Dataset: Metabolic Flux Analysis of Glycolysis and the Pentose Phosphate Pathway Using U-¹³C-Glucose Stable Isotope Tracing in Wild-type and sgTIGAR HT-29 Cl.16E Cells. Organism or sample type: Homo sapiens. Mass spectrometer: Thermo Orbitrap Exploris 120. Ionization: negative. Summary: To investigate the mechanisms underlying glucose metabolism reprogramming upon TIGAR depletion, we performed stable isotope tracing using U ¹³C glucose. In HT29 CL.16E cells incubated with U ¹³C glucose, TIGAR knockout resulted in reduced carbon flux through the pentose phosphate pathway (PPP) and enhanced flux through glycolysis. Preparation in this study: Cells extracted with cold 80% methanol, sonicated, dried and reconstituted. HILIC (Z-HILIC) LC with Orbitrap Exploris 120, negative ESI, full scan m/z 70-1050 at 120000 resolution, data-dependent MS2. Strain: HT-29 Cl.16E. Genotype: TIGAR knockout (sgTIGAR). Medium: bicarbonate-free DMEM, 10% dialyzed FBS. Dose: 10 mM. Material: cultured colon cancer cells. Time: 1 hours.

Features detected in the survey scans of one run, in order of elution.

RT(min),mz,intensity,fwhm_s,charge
3.77,526.852,4.5e5,7,-
3.77,250.973,3.3e5,2,-
3.77,446.927,2.6e5,2,-
3.77,312.927,2.1e5,9,-
3.77,633.903,2.1e5,6,-
3.77,239.997,2.0e5,10,-
3.78,152.996,1.6e6,2,-
3.78,156.987,5.5e5,3,-
3.78,299.003,3.4e5,10,-
3.78,822.781,2.2e5,7,-
3.78,544.904,1.9e5,2,-
3.78,436.946,7.1e5,9,-
3.79,828.854,4.2e5,8,-
3.79,494.957,3.0e5,8,-
3.79,1022.809,1.9e5,5,-
3.79,128.035,1.6e6,2,-
3.79,71.875,6.4e5,4,-
3.79,820.783,4.3e5,8,-
3.79,230.923,4.2e5,7,-
3.79,631.905,3.5e5,7,-
3.79,490.857,3.1e5,8,-
3.79,916.762,2.8e5,7,-
3.79,788.785,2.6e5,6,-
3.80,532.925,1.8e6,10,1
3.80,328.900,1.5e6,7,-
3.80,728.879,1.4e6,8,-
3.80,203.087,8.8e5,8,-
3.80,786.786,8.4e5,8,-
3.80,622.831,6.2e5,8,-
3.80,604.865,5.8e5,7,-
3.80,337.974,4.1e5,11,-
3.80,203.082,3.1e5,8,-
3.80,396.979,2.7e5,9,-
3.80,426.877,1.1e6,7,-
3.80,588.834,1.1e6,8,-
3.80,884.763,8.7e5,7,1
3.80,730.877,6.1e5,8,1
3.80,524.854,6.1e5,7,-
3.80,720.808,5.1e5,7,1
3.80,924.833,4.5e5,7,-
3.80,984.739,2.8e5,6,-
3.80,687.814,2.7e5,7,-
3.80,240.992,2.4e5,7,-
3.81,132.946,1.8e6,3,-
3.81,688.809,9.0e5,8,1
3.81,330.898,7.7e5,8,-
3.81,818.785,5.4e5,7,1
3.81,941.810,5.0e5,6,-
3.81,785.791,3.0e5,5,-
3.81,606.863,3.0e5,4,-
3.81,139.976,2.4e5,7,-
3.81,355.919,1.9e5,9,-
3.81,942.805,1.3e6,6,1
3.81,454.918,8.6e5,6,1
3.81,1038.783,7.1e5,6,1
3.81,506.888,6.5e5,7,-
3.81,356.941,6.5e5,6,1
3.81,590.832,5.1e5,8,-
3.81,918.760,3.4e5,6,-
3.81,148.007,3.0e5,6,-
3.81,508.887,2.7e5,5,-
3.81,410.910,2.2e5,4,-
3.81,534.883,2.1e5,1,-
3.81,1042.781,2.0e5,3,-
3.82,882.765,1.4e6,8,-
3.82,650.871,1.1e6,6,1
3.82,980.742,8.7e5,6,1
3.82,71.875,7.3e5,3,-
3.82,846.826,6.6e5,6,-
3.82,428.875,6.5e5,7,-
3.82,624.829,6.0e5,6,-
3.82,142.975,4.6e5,6,-
3.82,201.071,3.8e5,7,-
3.82,82.762,3.7e5,6,-
3.82,338.929,3.5e5,6,-
3.82,72.098,2.8e5,6,-
3.82,827.859,2.4e5,6,-
3.82,686.811,2.0e6,8,-
3.82,202.079,1.7e6,8,-
3.82,748.849,9.1e5,5,1
3.82,310.934,8.0e5,8,-
3.82,926.832,2.9e5,2,-
3.82,312.932,2.3e5,7,-
3.82,690.807,2.2e5,6,-
3.82,392.880,2.1e5,11,-
3.83,784.788,1.6e6,8,-
3.83,552.894,7.4e5,6,-
3.83,436.906,3.3e5,4,-
3.83,201.025,1.4e6,5,-
3.83,826.856,9.7e5,8,-
3.83,408.911,7.6e5,7,-
3.83,632.900,7.4e5,9,-
3.83,883.768,3.3e5,6,-
3.83,589.837,2.4e5,4,-
3.83,729.883,2.4e5,7,-
3.83,787.790,2.2e5,3,-
3.84,534.923,5.4e5,9,-
3.84,446.927,4.3e5,2,-
3.84,544.904,4.0e5,2,-
3.84,250.973,4.5e5,2,-
3.84,78.959,2.2e5,3,-
3.85,338.969,6.7e5,11,-
3.85,642.881,2.5e5,2,-
3.85,740.858,2.2e5,3,-
3.85,156.987,2.6e5,2,-
3.86,128.035,1.5e6,1,-
3.86,435.951,3.9e5,10,-
3.86,868.789,1.9e5,7,1
3.87,866.791,3.1e5,6,-
3.87,672.835,2.0e5,8,-
3.87,118.051,6.4e5,2,-
3.87,211.082,3.4e5,4,-
3.87,712.905,2.7e5,4,1
3.87,964.768,2.3e5,4,-
3.88,201.026,1.4e6,17,-
3.88,418.974,6.2e5,5,1
3.88,670.837,4.2e5,7,-
3.88,179.056,3.5e5,9,-
3.88,320.997,8.3e5,4,1
3.88,768.814,4.8e5,6,-
3.88,614.928,4.3e5,4,-
3.88,516.951,3.8e5,4,1
3.89,161.046,6.8e5,2,-
3.89,159.965,5.6e5,10,-
3.89,116.072,4.9e5,5,1
3.89,223.020,4.6e5,6,1
3.89,572.860,2.7e5,9,-
3.89,203.023,2.5e5,18,-
3.89,118.051,8.9e5,1,1
3.89,130.087,6.7e5,2,-
3.89,112.052,4.0e5,22,-
3.89,770.812,2.3e5,6,-
3.90,112.986,9.5e5,1,-
3.90,399.151,8.2e5,2,1
3.90,114.056,5.7e5,2,-
3.90,119.017,4.6e5,2,1
3.90,235.974,3.4e5,7,-
3.90,259.023,2.7e5,2,-
3.90,71.014,2.6e5,3,-
3.90,409.075,2.1e5,2,1
3.91,221.031,1.2e6,3,1
3.91,112.986,1.1e6,9,-
3.91,113.024,8.1e5,2,1
3.91,161.046,7.6e5,2,1
3.91,92.034,5.4e5,4,-
3.91,85.029,5.2e5,3,-
3.91,311.098,3.3e5,3,-
3.91,83.025,2.2e5,11,-
3.91,118.041,2.1e5,3,-
3.91,118.051,9.7e5,2,-
3.91,234.976,2.0e5,30,-
3.92,132.946,3.3e5,2,-
3.92,85.004,4.9e5,2,-
3.92,752.840,2.1e5,8,1
3.93,114.056,5.2e5,2,-
3.94,134.047,3.7e5,15,-
3.94,117.058,2.6e5,2,-
3.94,132.030,2.6e5,4,1
3.94,242.044,5.8e5,5,-
3.94,114.056,5.0e5,2,-
3.94,115.051,2.5e5,3,-
3.95,116.973,2.8e5,6,-
3.95,654.863,2.2e5,8,-
3.97,173.057,7.1e5,3,1
3.97,85.004,6.4e5,1,-
3.97,146.966,3.4e5,2,-
3.98,116.072,3.6e5,2,-
3.98,132.946,2.9e5,2,-
3.98,217.003,5.4e5,31,-
3.98,116.973,3.8e5,2,-
3.99,162.940,2.7e5,6,-
4.00,116.973,3.7e5,2,-
4.00,143.991,3.6e5,6,-
4.00,168.989,5.0e5,4,-
4.00,116.072,3.6e5,1,-
4.00,172.958,2.4e5,6,-
4.01,154.947,3.8e5,6,-
4.01,105.019,2.8e5,4,-
4.01,146.966,5.9e5,6,-
4.01,231.002,7.3e5,1,-
4.01,116.072,3.5e5,1,-
4.02,228.028,7.5e5,4,-
4.02,188.010,5.6e5,1,-
4.02,105.019,4.4e5,1,-
4.03,112.986,8.8e5,1,-
4.03,118.993,3.8e5,5,-
4.03,139.043,2.3e5,1,-
4.03,118.051,7.4e5,6,1
4.04,271.091,3.3e5,3,1
4.04,203.984,2.6e5,4,-
4.04,272.063,1.9e5,3,-
4.04,231.002,1.2e6,3,1
4.04,114.056,5.1e5,3,-
4.05,112.986,9.0e5,1,-
4.05,188.010,8.1e5,2,1
4.05,168.989,5.4e5,3,-
4.05,92.034,4.8e5,6,-
4.05,71.014,3.3e5,2,-
4.05,182.057,3.0e5,3,-
4.05,463.071,2.0e5,2,1
4.05,365.094,2.0e5,2,-
4.05,84.045,2.0e5,3,-
4.05,381.068,1.9e5,2,-
4.05,149.046,1.4e6,2,1
4.05,304.044,2.1e5,2,-
4.05,112.040,2.0e5,3,-
4.05,392.034,1.9e5,4,1
4.06,89.024,1.9e6,4,-
4.06,288.070,1.1e6,3,1
4.06,112.986,8.4e5,1,-
4.06,117.019,6.9e5,2,-
4.06,77.015,2.0e5,2,-
4.06,173.093,2.3e5,4,-
4.09,220.007,1.3e6,3,1
4.09,88.040,1.3e6,1,-
4.09,277.048,7.5e5,1,1
4.09,126.003,6.5e5,1,-
4.09,300.039,3.9e5,3,-
4.09,293.022,3.5e5,2,-
4.09,293.049,3.1e5,2,1
4.09,283.102,3.0e5,2,-
4.09,347.075,2.0e5,2,-
4.10,224.959,3.8e5,2,-
4.10,298.000,3.0e5,2,-
4.10,215.040,2.1e5,1,-
4.10,282.027,1.5e6,2,1
4.10,79.957,9.6e5,1,-
4.10,112.986,8.2e5,3,-
4.10,114.056,5.2e5,6,-
4.10,89.024,1.6e6,1,-
4.10,126.012,3.9e5,1,-
4.11,217.952,4.9e5,2,-
4.11,596.945,4.4e5,2,1
4.11,743.942,2.1e5,1,-
4.11,139.043,1.7e6,6,-
4.11,255.233,8.8e5,36,-
4.11,130.087,6.4e5,4,-
4.11,433.974,6.3e5,2,-
4.11,293.033,5.2e5,3,-
4.11,77.015,2.6e5,4,-
4.11,449.948,2.2e5,2,-
4.12,558.989,5.6e5,2,1
4.12,411.993,3.5e5,2,-
4.12,574.963,2.5e5,2,-
4.12,283.066,1.9e5,1,-
4.12,72.993,1.9e5,2,-
4.12,89.024,1.9e6,1,-
4.12,279.053,1.3e6,2,1
4.12,537.007,6.2e5,2,1
4.12,630.121,4.9e5,2,-
4.12,92.034,4.2e5,6,-
4.12,191.020,3.7e5,1,-
4.12,278.057,3.5e5,2,-
4.12,624.066,3.0e5,1,-
4.12,193.082,2.9e5,2,-
4.12,749.080,2.6e5,2,-
4.12,787.037,2.4e5,2,-
4.12,380.091,2.3e5,2,-
4.12,138.040,2.0e5,3,-
4.12,646.048,1.9e5,2,-
4.13,128.035,1.4e6,3,-
4.13,136.033,1.0e6,2,-
4.13,117.019,9.9e5,5,1
4.13,499.051,9.1e5,2,-
4.13,521.033,7.5e5,2,-
4.13,374.037,6.9e5,2,-
4.13,136.892,5.7e5,2,-
4.13,396.019,5.4e5,2,-
4.13,505.106,4.5e5,2,-
4.13,179.056,4.2e5,7,-
4.13,137.034,3.1e5,6,-
4.13,771.063,2.8e5,2,-
4.13,755.135,2.7e5,2,-
4.13,229.987,2.6e5,2,-
4.13,205.922,2.3e5,2,-
4.13,501.047,2.2e5,2,-
4.13,874.095,1.9e5,1,-
4.13,112.986,7.9e5,2,-
4.13,168.989,5.9e5,6,-
4.13,87.045,5.0e5,3,-
4.13,133.014,4.2e5,2,-
4.13,809.019,2.1e5,2,-
4.13,652.103,2.1e5,2,-
4.13,383.100,2.0e5,2,-
4.14,580.971,7.1e5,3,-
4.14,543.015,5.9e5,2,-
4.14,116.929,5.3e5,10,-
4.14,81.953,2.6e5,3,-
4.14,440.029,2.5e5,3,-
4.14,253.145,2.2e5,4,-
4.14,793.044,2.2e5,1,-
4.14,160.935,2.1e5,1,-
4.14,418.001,1.3e6,1,-
4.14,125.007,1.1e6,3,-
4.14,564.997,9.4e5,1,-
4.14,424.055,8.5e5,1,-
4.14,125.005,6.3e5,2,-
4.14,116.072,4.5e5,7,-
4.14,106.981,3.2e5,2,-
4.14,587.026,2.9e5,1,-
4.14,593.081,2.8e5,1,-
4.14,734.023,2.2e5,1,-
4.15,430.110,5.8e5,1,-
4.15,85.004,5.1e5,3,-
4.15,119.017,5.1e5,1,-
4.15,577.107,4.3e5,1,-
4.15,181.966,3.6e5,1,-
4.15,239.077,3.0e5,1,-
4.15,119.035,2.6e5,1,-
4.15,85.030,2.3e5,1,-
4.15,235.037,1.1e6,1,-
4.15,201.026,1.1e6,3,-
4.15,523.068,1.1e6,1,-
4.15,232.091,1.0e6,2,-
4.15,112.052,1.0e6,3,-
4.15,215.040,7.4e5,1,-
4.15,241.092,6.7e5,1,-
4.15,161.046,3.7e5,1,-
4.15,255.057,1.9e6,1,-
4.15,79.449,1.7e6,1,-
4.15,498.056,9.0e5,2,-
4.15,662.062,7.8e5,1,-
4.16,862.035,1.7e6,1,-
4.16,829.078,1.5e6,1,-
4.16,944.037,1.1e6,1,-
4.16,143.991,9.0e5,1,-
4.16,118.970,1.8e6,3,-
4.16,127.001,1.3e6,11,-
4.16,610.988,1.2e6,3,-
4.16,446.982,9.7e5,3,-
4.17,895.018,1.0e6,2,-
4.17,528.985,1.5e6,5,-
4.17,783.026,8.7e5,5,-
4.18,364.979,1.1e6,3,-
4.18,692.991,1.1e6,2,-
4.18,137.759,7.6e5,2,-
4.18,76.256,7.4e5,2,-
4.18,937.002,5.7e5,3,-
4.18,701.022,1.5e6,6,-
4.18,198.976,1.4e6,6,-
4.18,973.529,1.4e6,1,-
4.19,282.976,1.1e6,4,-
4.19,117.258,6.9e5,9,-
4.19,619.019,1.8e6,6,-
4.19,882.053,1.0e6,2,-
4.19,961.015,9.0e5,4,-
4.19,96.757,8.8e5,6,-
4.20,88.672,1.1e6,9,-
4.20,76.256,8.5e5,1,-
4.20,1020.084,1.0e6,3,-
4.20,137.759,8.1e5,4,-
4.20,772.997,1.3e6,6,-
4.21,891.025,1.6e6,5,-
4.21,855.000,1.2e6,2,-
4.22,305.039,1.1e6,3,-
4.22,975.914,7.0e5,2,-
4.22,106.784,1.5e6,10,-
4.22,879.546,1.2e6,7,-
4.22,97.784,5.9e5,2,-
4.23,124.002,1.2e6,5,-
4.23,658.000,1.1e6,13,-
4.23,879.072,8.7e5,3,-
4.23,1026.009,7.7e5,2,-
4.23,800.049,1.3e6,9,-
4.23,850.023,8.3e5,1,-
4.24,606.936,9.8e5,7,-
4.24,291.007,1.5e6,6,-
4.24,373.010,1.7e6,8,-
4.24,455.014,1.4e6,4,-
4.24,891.526,1.0e6,7,-
4.24,306.021,7.4e5,3,-
4.25,822.006,1.1e6,6,-
4.25,97.672,1.8e6,3,-
4.25,118.970,8.9e5,6,-
4.25,882.052,8.4e5,5,-
4.25,283.029,8.1e5,7,-
4.26,469.051,1.5e6,12,-
4.26,390.034,1.3e6,9,-
4.26,732.016,6.5e5,4,-
4.26,469.011,1.8e6,2,-
4.26,932.528,1.3e6,7,-
4.26,610.988,9.6e5,3,-
4.27,224.026,7.6e5,4,-
4.27,575.997,5.9e5,5,-
4.27,99.006,5.8e5,1,-
4.27,365.031,5.6e5,2,-
4.28,387.013,1.5e6,6,-
4.28,633.070,1.4e6,6,-
4.28,783.026,7.1e5,3,-
4.28,137.759,5.6e5,6,-
4.29,387.010,1.9e6,8,-
4.29,591.025,8.1e5,12,-
4.29,140.999,6.4e5,4,-
4.29,269.750,4.1e5,2,-
4.29,921.049,7.5e5,2,-
4.29,682.033,1.9e6,2,-
4.29,124.002,7.5e5,6,-
4.29,76.256,6.3e5,2,-
4.30,305.013,1.7e6,8,-
4.30,846.040,9.8e5,2,-
